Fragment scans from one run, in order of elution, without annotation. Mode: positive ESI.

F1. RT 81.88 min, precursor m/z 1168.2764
513.419 / 385
531.827 / 194
716.680 / 274
782.880 / 304
811.608 / 167
886.109 / 452
1056.536 / 352
1109.781 / 295
1128.564 / 157
1134.550 / 255
1146.884 / 279
1151.431 / 952
1152.067 / 999
1152.745 / 375

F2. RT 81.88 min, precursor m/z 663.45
439.200 / 52
495.263 / 679
551.326 / 999
607.388 / 597
663.449 / 134

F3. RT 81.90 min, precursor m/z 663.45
551.326 / 129
607.401 / 999
608.273 / 18
646.780 / 99

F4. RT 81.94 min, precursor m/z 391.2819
71.050 / 148
113.076 / 309
148.999 / 999
166.978 / 202
261.046 / 181
279.079 / 946
373.285 / 16

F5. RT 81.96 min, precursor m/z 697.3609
305.332 / 261
323.352 / 930
340.017 / 173
413.121 / 49
426.379 / 38
509.438 / 26
511.705 / 36
550.593 / 50
552.699 / 38
580.636 / 201
609.494 / 28
624.489 / 31
632.539 / 38
637.563 / 50
638.406 / 27
639.129 / 27
640.828 / 40
661.214 / 31
668.111 / 33
678.276 / 94
679.240 / 218
680.357 / 999

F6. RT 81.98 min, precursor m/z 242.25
71.045 / 32
114.151 / 21
128.116 / 30
130.998 / 29
133.109 / 24
136.994 / 22
140.090 / 46
141.051 / 31
143.074 / 546
156.197 / 99
180.175 / 23
182.053 / 999
183.082 / 672
196.173 / 522
197.236 / 42
199.925 / 213
201.162 / 60
207.864 / 78
210.129 / 38
214.057 / 98
224.176 / 214
225.133 / 531

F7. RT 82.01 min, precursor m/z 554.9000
241.226 / 27
297.340 / 57
354.425 / 89
383.314 / 20
409.255 / 27
470.271 / 62
494.422 / 33
495.482 / 43
496.508 / 50
497.348 / 84
517.450 / 20
518.557 / 39
519.461 / 23
520.566 / 26
523.293 / 25
534.266 / 36
536.582 / 202
537.808 / 999

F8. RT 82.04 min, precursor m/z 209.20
149.042 / 999
167.063 / 591
168.051 / 11
189.981 / 28
191.042 / 787
206.163 / 11

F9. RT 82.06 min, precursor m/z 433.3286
83.102 / 40
85.116 / 528
99.107 / 187
127.092 / 774
141.157 / 938
149.111 / 204
154.171 / 17
167.054 / 24
275.116 / 999
289.181 / 895
293.167 / 390
307.124 / 298
321.071 / 84
322.960 / 45
323.944 / 17
345.311 / 24
373.317 / 22
375.213 / 31
397.363 / 25
405.397 / 22
415.372 / 104
416.338 / 89

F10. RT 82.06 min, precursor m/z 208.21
100.111 / 999

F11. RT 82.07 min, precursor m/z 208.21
100.030 / 82
109.095 / 192
139.119 / 618
148.018 / 275
149.023 / 543
166.199 / 72
167.037 / 999
167.835 / 240
172.179 / 97
191.093 / 999

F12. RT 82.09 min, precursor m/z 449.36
99.098 / 263
141.166 / 730
142.158 / 851
149.141 / 58
150.124 / 64
151.158 / 23
289.307 / 448
290.186 / 693
291.155 / 999
307.240 / 63
308.212 / 317
309.218 / 404
350.142 / 39
389.381 / 49
391.280 / 80
393.162 / 62
407.102 / 51
413.307 / 37
414.417 / 33
431.467 / 154
432.293 / 39
449.353 / 258

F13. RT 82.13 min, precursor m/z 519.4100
195.154 / 132
270.296 / 151
295.223 / 75
346.219 / 80
363.400 / 94
383.303 / 84
393.321 / 176
414.044 / 86
425.284 / 113
427.474 / 140
454.241 / 113
459.268 / 369
461.310 / 516
462.202 / 123
463.536 / 96
477.374 / 247
483.287 / 157
484.307 / 83
492.703 / 105
501.571 / 999
502.556 / 637
503.379 / 89

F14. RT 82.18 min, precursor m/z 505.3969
174.150 / 254
218.193 / 189
235.092 / 366
267.209 / 177
295.808 / 341
319.358 / 229
335.315 / 246
343.214 / 203
350.379 / 340
363.444 / 198
385.452 / 185
420.878 / 540
445.469 / 331
446.212 / 373
447.378 / 184
448.421 / 254
470.327 / 144
487.583 / 999
488.401 / 524
489.151 / 257
500.196 / 150
502.029 / 189

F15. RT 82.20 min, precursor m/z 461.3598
85.092 / 355
97.108 / 29
99.120 / 447
141.161 / 689
149.072 / 83
155.141 / 623
167.072 / 34
289.118 / 999
303.164 / 668
307.186 / 317
321.258 / 266
403.354 / 30
430.007 / 18
443.444 / 54
444.318 / 37

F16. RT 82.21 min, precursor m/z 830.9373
184.073 / 11
830.939 / 999

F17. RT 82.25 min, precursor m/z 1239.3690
356.442 / 85
591.777 / 51
677.527 / 192
755.850 / 168
820.284 / 80
942.100 / 72
953.746 / 111
976.198 / 159
982.182 / 155
1002.100 / 212
1023.852 / 294
1125.288 / 188
1132.493 / 92
1140.189 / 125
1154.180 / 138
1181.239 / 350
1193.146 / 95
1204.656 / 258
1221.739 / 999
1222.712 / 832

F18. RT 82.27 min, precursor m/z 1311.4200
1258.830 / 14
1293.313 / 21
1294.424 / 999
1295.151 / 33

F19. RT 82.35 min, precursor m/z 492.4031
111.117 / 89
175.195 / 76
176.130 / 92
208.095 / 110
221.940 / 82
224.152 / 102
292.253 / 109
298.278 / 70
358.269 / 81
411.286 / 68
432.238 / 127
433.153 / 104
434.350 / 398
447.357 / 445
450.549 / 78
451.357 / 110
474.373 / 999
475.309 / 282
475.943 / 73
479.962 / 170
483.291 / 82
484.328 / 135

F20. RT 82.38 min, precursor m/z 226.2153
58.020 / 137
126.142 / 27
137.177 / 45
140.161 / 207
162.188 / 21
163.132 / 34
165.195 / 76
166.133 / 415
167.120 / 108
168.162 / 75
178.127 / 46
180.156 / 672
185.166 / 193
186.120 / 29
190.141 / 28
194.213 / 169
197.185 / 32
198.255 / 17
202.251 / 12
206.973 / 27
208.150 / 999
211.093 / 26

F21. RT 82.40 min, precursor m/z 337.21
95.111 / 132
127.035 / 455
157.117 / 230
179.218 / 577
189.242 / 250
211.259 / 695
224.018 / 281
233.115 / 188
240.205 / 166
245.301 / 701
249.220 / 308
252.237 / 452
267.258 / 186
277.329 / 532
279.163 / 425
281.350 / 163
293.150 / 300
295.087 / 780
301.169 / 999
302.330 / 907
320.315 / 421
334.282 / 546

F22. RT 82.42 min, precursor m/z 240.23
83.118 / 124
97.979 / 22
101.107 / 54
103.099 / 40
104.936 / 28
113.153 / 78
128.126 / 37
135.054 / 39
142.173 / 83
150.172 / 27
166.168 / 108
178.042 / 52
179.154 / 61
180.203 / 999
181.159 / 691
182.063 / 734
194.220 / 804
196.206 / 71
222.216 / 375
223.174 / 368

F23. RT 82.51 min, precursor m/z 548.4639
145.070 / 130
200.257 / 68
209.172 / 83
213.242 / 69
237.298 / 133
284.236 / 85
306.258 / 74
330.118 / 104
406.843 / 68
408.188 / 144
436.241 / 117
437.243 / 75
463.032 / 111
464.477 / 82
475.452 / 225
488.347 / 164
489.362 / 79
490.429 / 821
491.575 / 114
513.064 / 102
530.529 / 213
531.384 / 999

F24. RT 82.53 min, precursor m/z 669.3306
151.095 / 33
179.190 / 41
277.254 / 133
283.289 / 30
295.320 / 731
307.268 / 23
311.361 / 59
330.314 / 17
340.057 / 265
436.072 / 36
471.132 / 20
522.586 / 38
535.527 / 18
538.656 / 19
550.951 / 22
552.585 / 176
612.527 / 17
617.394 / 18
650.278 / 68
651.435 / 241
652.337 / 999
659.743 / 19

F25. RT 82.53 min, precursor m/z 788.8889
184.073 / 120
284.330 / 14
788.890 / 999

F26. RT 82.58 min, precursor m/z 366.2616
97.065 / 63
125.117 / 88
184.201 / 60
201.166 / 68
223.172 / 71
254.118 / 101
277.135 / 244
282.281 / 144
293.274 / 99
296.353 / 101
306.222 / 550
307.239 / 235
309.132 / 610
321.371 / 323
322.347 / 999
323.271 / 186
324.172 / 176
335.250 / 63
338.396 / 124
340.146 / 676
348.382 / 604
349.369 / 783

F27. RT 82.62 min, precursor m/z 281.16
113.952 / 88
116.987 / 97
149.023 / 719
150.026 / 999
151.028 / 573
244.309 / 112
244.793 / 117

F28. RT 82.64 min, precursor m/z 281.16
133.050 / 14
149.140 / 131
150.047 / 120
151.004 / 163
189.211 / 14
205.072 / 190
206.100 / 519
207.093 / 999
224.149 / 20
239.155 / 29
245.207 / 33
246.254 / 18
264.314 / 50

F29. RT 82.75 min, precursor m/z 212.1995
58.090 / 558
72.063 / 999
83.099 / 34
99.106 / 47
118.057 / 64
138.114 / 185
140.113 / 93
141.108 / 873
142.083 / 45
151.100 / 93
152.192 / 605
153.175 / 212
164.214 / 43
166.125 / 790
170.136 / 110
171.126 / 278
180.228 / 31
184.179 / 131
194.206 / 493
195.153 / 567
196.025 / 82

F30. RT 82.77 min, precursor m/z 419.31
91.050 / 21
149.023 / 257
167.035 / 27
300.179 / 28
330.362 / 26
359.831 / 35
360.837 / 999
369.429 / 25

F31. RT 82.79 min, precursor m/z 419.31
71.079 / 127
113.120 / 140
127.112 / 602
141.155 / 157
149.099 / 165
167.131 / 23
261.044 / 238
275.097 / 999
289.193 / 158
293.162 / 330
307.239 / 37
334.218 / 31
337.373 / 32
338.336 / 44
359.153 / 28
360.717 / 76
362.231 / 33
363.311 / 47
385.204 / 29
401.348 / 238
402.187 / 22
410.010 / 49

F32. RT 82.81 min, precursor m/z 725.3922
333.409 / 178
340.035 / 232
351.387 / 999
361.368 / 49
364.339 / 219
365.380 / 303
424.348 / 54
454.473 / 87
483.454 / 42
591.518 / 61
594.823 / 96
608.737 / 959
627.587 / 231
640.630 / 42
665.237 / 48
666.563 / 327
667.469 / 58
687.274 / 62
689.578 / 50
706.728 / 99
707.790 / 475
708.490 / 729

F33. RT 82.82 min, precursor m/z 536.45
147.066 / 34
149.044 / 120
281.050 / 271
299.061 / 166
302.907 / 138
304.903 / 86
320.918 / 131
322.912 / 72
341.014 / 39
358.841 / 89
374.841 / 45
392.851 / 28
415.035 / 154
416.843 / 30
417.855 / 587
418.856 / 82
433.852 / 112
434.859 / 84
435.866 / 23
451.861 / 74
476.868 / 999
477.870 / 171

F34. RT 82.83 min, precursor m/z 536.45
281.024 / 158
282.139 / 26
297.060 / 38
298.955 / 62
300.285 / 17
368.386 / 18
417.882 / 48
451.120 / 20
476.032 / 97
477.023 / 161
478.077 / 102
483.678 / 18
490.572 / 25
491.456 / 20
495.015 / 51
495.886 / 28
500.329 / 21
503.132 / 285
504.051 / 42
506.440 / 15
519.094 / 999
520.177 / 315

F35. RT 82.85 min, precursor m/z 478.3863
102.127 / 79
102.922 / 27
105.946 / 30
167.993 / 142
171.214 / 31
195.067 / 28
214.022 / 30
229.213 / 28
245.887 / 38
252.847 / 29
263.901 / 83
304.902 / 225
322.913 / 246
360.837 / 386
370.414 / 26
392.969 / 36
394.350 / 33
398.079 / 28
403.955 / 30
418.857 / 34
419.850 / 999
426.741 / 26

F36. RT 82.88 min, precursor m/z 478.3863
102.117 / 59
149.026 / 61
165.151 / 51
276.180 / 74
291.179 / 57
306.380 / 61
336.198 / 59
347.232 / 93
365.097 / 81
394.221 / 64
418.674 / 226
420.356 / 168
424.384 / 49
432.717 / 92
433.355 / 76
435.358 / 84
443.371 / 116
444.181 / 96
447.397 / 90
460.393 / 999
461.346 / 284
462.421 / 82

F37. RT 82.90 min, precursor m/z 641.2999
153.116 / 27
267.318 / 772
284.315 / 24
291.286 / 12
340.058 / 238
340.687 / 17
343.206 / 16
351.397 / 18
385.279 / 15
413.260 / 22
454.739 / 13
495.380 / 13
510.537 / 34
524.629 / 62
552.717 / 12
555.215 / 13
581.568 / 17
583.353 / 19
585.418 / 21
594.397 / 25
622.926 / 115
624.178 / 999

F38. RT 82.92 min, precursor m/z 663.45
439.202 / 54
495.263 / 742
551.326 / 999
607.388 / 447
663.450 / 74

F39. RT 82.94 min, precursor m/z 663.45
495.406 / 11
551.300 / 141
607.370 / 999
608.119 / 28
646.767 / 64

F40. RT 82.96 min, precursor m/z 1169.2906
463.453 / 130
588.390 / 56
772.568 / 254
809.679 / 77
888.195 / 139
978.606 / 111
1020.993 / 160
1025.476 / 31
1051.138 / 47
1081.460 / 130
1091.542 / 54
1095.136 / 32
1106.944 / 393
1111.189 / 42
1121.303 / 93
1151.543 / 999
1152.561 / 290

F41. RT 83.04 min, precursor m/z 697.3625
209.201 / 22
312.270 / 21
323.324 / 999
340.021 / 291
393.083 / 28
395.359 / 23
396.270 / 20
423.458 / 38
519.352 / 31
550.551 / 18
552.755 / 59
566.660 / 64
580.753 / 202
599.450 / 26
639.639 / 52
641.472 / 37
661.328 / 30
669.129 / 23
678.596 / 112
679.730 / 312
680.331 / 839
689.798 / 17

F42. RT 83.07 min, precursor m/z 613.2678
239.217 / 444
340.067 / 206
355.093 / 65
356.226 / 72
357.186 / 199
358.278 / 75
372.100 / 45
424.476 / 29
427.282 / 61
465.783 / 28
477.374 / 42
483.203 / 30
519.584 / 30
525.407 / 34
526.551 / 42
528.526 / 34
556.470 / 39
577.346 / 50
578.548 / 34
586.699 / 36
595.625 / 454
596.401 / 999

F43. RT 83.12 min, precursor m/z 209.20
139.158 / 66
149.008 / 999
153.058 / 18
167.096 / 432
168.181 / 12
182.192 / 72
190.987 / 773
206.211 / 16

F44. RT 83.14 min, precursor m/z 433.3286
99.123 / 196
140.100 / 12
141.135 / 837
149.029 / 202
155.153 / 16
167.020 / 12
208.992 / 27
272.968 / 17
275.090 / 885
286.943 / 26
289.100 / 999
293.216 / 254
307.192 / 251
319.005 / 12
320.985 / 53
322.978 / 38
373.151 / 11
374.284 / 32
397.298 / 13
415.422 / 70
416.328 / 61
425.451 / 13

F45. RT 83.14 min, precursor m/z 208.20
207.193 / 7
208.038 / 6
208.099 / 9
208.169 / 280
208.205 / 999

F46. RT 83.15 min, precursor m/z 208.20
138.170 / 106
139.152 / 517
149.080 / 617
167.123 / 447
176.971 / 23
180.225 / 999
182.099 / 866
191.163 / 423

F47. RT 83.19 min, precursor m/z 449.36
85.109 / 375
99.108 / 374
100.133 / 117
109.132 / 20
141.133 / 917
142.151 / 754
149.127 / 88
150.137 / 62
167.095 / 33
289.238 / 500
290.194 / 839
291.228 / 999
305.333 / 23
307.129 / 24
308.156 / 290
309.194 / 422
391.408 / 38
392.409 / 31
413.350 / 19
431.408 / 85
432.288 / 37
433.236 / 63

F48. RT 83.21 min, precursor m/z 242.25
86.015 / 84
101.062 / 180
130.175 / 32
143.158 / 393
151.077 / 11
156.188 / 46
158.112 / 12
165.035 / 28
169.175 / 25
182.045 / 435
182.947 / 162
184.151 / 999
200.148 / 115
224.167 / 99
225.240 / 32
226.164 / 19

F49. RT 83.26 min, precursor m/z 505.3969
123.143 / 275
165.185 / 207
261.221 / 205
291.311 / 257
309.262 / 298
336.897 / 196
339.997 / 364
343.228 / 298
379.335 / 294
387.440 / 376
392.841 / 454
406.177 / 210
420.325 / 268
441.818 / 397
445.215 / 766
447.318 / 635
449.022 / 288
467.290 / 234
487.571 / 999
488.358 / 640
489.037 / 209
497.074 / 765

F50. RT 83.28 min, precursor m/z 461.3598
85.077 / 348
97.074 / 24
99.078 / 360
113.072 / 83
141.068 / 783
149.049 / 125
154.169 / 14
155.151 / 575
167.117 / 45
287.684 / 15
289.096 / 999
301.677 / 17
303.106 / 789
307.144 / 383
321.142 / 236
335.335 / 16
401.250 / 14
403.317 / 47
419.448 / 12
443.417 / 43
444.220 / 38

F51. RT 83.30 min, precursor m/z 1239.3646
370.454 / 77
378.061 / 61
630.851 / 129
858.190 / 67
871.019 / 57
908.939 / 116
939.730 / 319
955.084 / 81
968.109 / 90
1021.449 / 101
1154.215 / 406
1167.971 / 198
1182.188 / 268
1183.848 / 73
1201.423 / 97
1210.717 / 113
1216.648 / 95
1221.202 / 318
1222.166 / 999
1222.966 / 227

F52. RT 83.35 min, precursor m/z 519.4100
263.259 / 221
371.295 / 236
393.360 / 126
408.285 / 249
428.980 / 149
431.375 / 231
434.325 / 179
435.006 / 497
435.776 / 189
443.685 / 151
446.282 / 268
449.314 / 253
458.557 / 168
459.327 / 373
460.314 / 161
461.347 / 718
483.396 / 166
489.265 / 212
492.524 / 459
501.259 / 999
501.918 / 806
517.492 / 185

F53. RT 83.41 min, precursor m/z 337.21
121.163 / 43
137.142 / 125
140.038 / 111
150.977 / 141
163.167 / 61
168.821 / 42
191.219 / 138
209.189 / 63
231.004 / 51
236.083 / 70
254.982 / 108
262.970 / 270
267.195 / 70
273.282 / 59
277.170 / 215
279.096 / 59
280.322 / 58
293.048 / 36
296.055 / 36
301.336 / 98
319.282 / 999
320.324 / 223

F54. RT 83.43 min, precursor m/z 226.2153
57.979 / 121
101.095 / 41
110.108 / 17
117.136 / 46
138.167 / 111
144.087 / 21
149.181 / 37
151.109 / 72
154.076 / 40
156.178 / 50
163.185 / 17
164.200 / 117
165.014 / 103
169.164 / 476
173.199 / 48
180.214 / 999
181.206 / 33
185.064 / 292
186.090 / 56
196.105 / 43
208.214 / 995
217.259 / 16

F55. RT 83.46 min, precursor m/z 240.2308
57.928 / 28
100.127 / 909
101.020 / 37
109.083 / 37
136.127 / 37
139.161 / 35
140.106 / 34
141.099 / 345
149.081 / 34
166.099 / 105
169.194 / 266
170.108 / 67
178.089 / 70
179.224 / 179
180.157 / 600
181.144 / 999
182.007 / 880
194.230 / 795
195.201 / 34
212.187 / 55
221.007 / 64
223.246 / 428

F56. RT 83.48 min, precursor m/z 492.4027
117.090 / 123
168.062 / 121
246.293 / 104
271.112 / 225
292.272 / 133
295.236 / 116
304.011 / 146
306.998 / 261
337.172 / 98
405.129 / 104
419.298 / 223
430.428 / 215
432.154 / 325
434.457 / 348
436.456 / 193
447.420 / 999
457.407 / 223
460.230 / 155
465.543 / 257
475.296 / 735
476.309 / 168
484.141 / 675

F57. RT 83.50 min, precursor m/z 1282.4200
592.418 / 293
596.698 / 349
608.473 / 293
708.606 / 306
817.405 / 360
933.293 / 295
995.067 / 290
1008.073 / 417
1008.952 / 319
1030.045 / 281
1034.041 / 252
1097.977 / 387
1098.854 / 175
1106.275 / 545
1112.216 / 334
1211.833 / 226
1223.394 / 274
1233.547 / 174
1244.301 / 348
1252.440 / 476
1265.506 / 999
1266.486 / 409

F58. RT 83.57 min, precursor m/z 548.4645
264.262 / 69
306.285 / 105
314.069 / 97
345.203 / 63
347.363 / 68
348.410 / 84
356.653 / 72
406.851 / 116
409.182 / 87
412.382 / 65
418.269 / 77
447.456 / 91
466.654 / 101
475.480 / 79
484.717 / 71
490.400 / 289
491.565 / 121
519.021 / 151
530.588 / 447
531.450 / 999
532.656 / 168
539.438 / 118

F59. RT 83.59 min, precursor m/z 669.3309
195.129 / 27
295.263 / 840
311.260 / 60
339.983 / 248
368.422 / 14
413.418 / 18
436.183 / 87
483.417 / 17
484.811 / 17
538.670 / 19
550.925 / 32
552.794 / 204
582.690 / 13
609.346 / 28
612.353 / 14
633.322 / 46
634.745 / 20
650.080 / 17
650.810 / 58
652.231 / 999
653.012 / 34
656.606 / 13

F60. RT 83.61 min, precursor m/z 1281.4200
507.016 / 325
672.698 / 216
777.724 / 200
849.696 / 173
899.370 / 253
967.068 / 427
970.176 / 120
1009.084 / 308
1013.364 / 374
1025.626 / 254
1068.891 / 158
1093.209 / 353
1095.305 / 254
1147.699 / 419
1151.140 / 229
1196.626 / 701
1224.962 / 206
1229.422 / 211
1230.536 / 218
1246.575 / 350
1262.643 / 281
1263.405 / 999

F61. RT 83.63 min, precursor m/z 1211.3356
351.320 / 42
703.789 / 143
831.683 / 49
886.954 / 38
990.703 / 154
1011.267 / 52
1034.796 / 87
1043.014 / 156
1151.596 / 141
1154.126 / 76
1165.064 / 42
1168.369 / 62
1181.510 / 36
1193.685 / 999
1194.527 / 375

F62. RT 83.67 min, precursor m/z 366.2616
109.039 / 47
115.090 / 51
220.171 / 44
235.238 / 48
237.078 / 109
240.292 / 52
247.105 / 91
253.185 / 69
267.234 / 133
281.254 / 47
303.262 / 52
305.980 / 62
307.207 / 147
309.073 / 805
311.262 / 71
322.357 / 91
331.297 / 182
338.375 / 73
340.173 / 149
348.302 / 999
349.426 / 901
351.353 / 80

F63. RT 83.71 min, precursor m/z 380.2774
114.112 / 158
139.155 / 166
189.240 / 133
221.097 / 175
236.282 / 160
247.091 / 136
252.118 / 279
261.239 / 136
263.153 / 157
268.283 / 206
279.345 / 143
292.112 / 174
293.102 / 218
304.245 / 130
306.283 / 186
308.183 / 183
320.280 / 446
321.252 / 377
322.235 / 259
338.129 / 363
339.077 / 146
363.351 / 999

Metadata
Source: Homo sapiens
Instrument: LTQ Orbitrap Velos
Sample: time: 12 h; extract: MPLEx chloroform phase (lipids); method: lipidomics, positive mode, HSS T3 column, LTQ Orbitrap Velos; treatment: icMERS-CoV infection; material: primary human microvascular endothelial cells
Study: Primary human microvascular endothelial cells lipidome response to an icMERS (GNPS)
